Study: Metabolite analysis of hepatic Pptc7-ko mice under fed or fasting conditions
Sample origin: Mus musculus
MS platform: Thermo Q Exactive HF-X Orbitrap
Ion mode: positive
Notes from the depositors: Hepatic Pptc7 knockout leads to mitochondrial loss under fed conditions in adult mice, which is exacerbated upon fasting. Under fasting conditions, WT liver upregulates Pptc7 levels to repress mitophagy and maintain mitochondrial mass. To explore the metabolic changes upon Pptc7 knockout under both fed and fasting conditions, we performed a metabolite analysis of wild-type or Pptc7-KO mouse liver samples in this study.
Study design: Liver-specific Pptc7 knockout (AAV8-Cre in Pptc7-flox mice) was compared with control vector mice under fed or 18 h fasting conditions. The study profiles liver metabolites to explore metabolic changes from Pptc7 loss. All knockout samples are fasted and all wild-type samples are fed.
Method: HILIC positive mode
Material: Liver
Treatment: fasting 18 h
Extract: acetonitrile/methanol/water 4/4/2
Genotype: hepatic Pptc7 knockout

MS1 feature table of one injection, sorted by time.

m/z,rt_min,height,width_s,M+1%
208.9966,2.68,3.0e5,20,-
798.5077,2.69,1.4e6,21,53
356.3519,2.69,1.1e6,11,-
550.2659,2.69,4.0e5,23,36
293.1905,2.69,2.5e5,18,38
268.1805,2.74,6.6e5,9,-
190.0086,2.74,2.6e5,22,-
358.3678,2.75,5.3e5,10,-
708.5115,2.76,6.7e5,28,54
164.9560,2.76,5.2e5,24,-
514.2833,2.77,1.5e6,31,28
164.1263,2.77,5.8e5,33,-
537.2687,2.77,4.2e5,32,-
825.5688,2.77,3.9e5,28,58
460.2689,2.77,2.9e5,33,-
148.9821,2.78,9.8e5,24,-
109.0764,2.78,2.4e5,31,-
446.2536,2.78,2.4e5,29,-
104.1074,2.81,1.4e6,27,-
189.0733,2.81,1.0e6,18,-
330.3364,2.87,2.6e6,12,22
496.2725,2.87,8.0e5,30,-
892.6935,2.87,2.8e5,31,-
81.0453,2.91,9.4e5,3,-
112.0872,2.91,6.4e5,19,-
98.0718,2.91,5.4e5,4,-
727.4652,2.91,2.9e5,61,-
86.0970,2.92,1.2e6,8,-
531.3097,2.92,7.5e5,29,-
536.2652,2.93,1.6e6,29,-
558.2470,2.93,7.4e5,30,36
137.1495,2.93,6.2e5,4,-
497.2761,2.93,2.6e5,27,-
406.2023,2.94,4.6e5,9,35
132.0808,2.94,2.4e5,31,-
79.9903,2.95,1.6e6,8,-
127.0729,2.96,4.5e5,18,-
104.9927,2.97,2.9e6,9,3
112.0872,2.98,6.8e5,3,-
214.2528,3.01,3.8e5,24,-
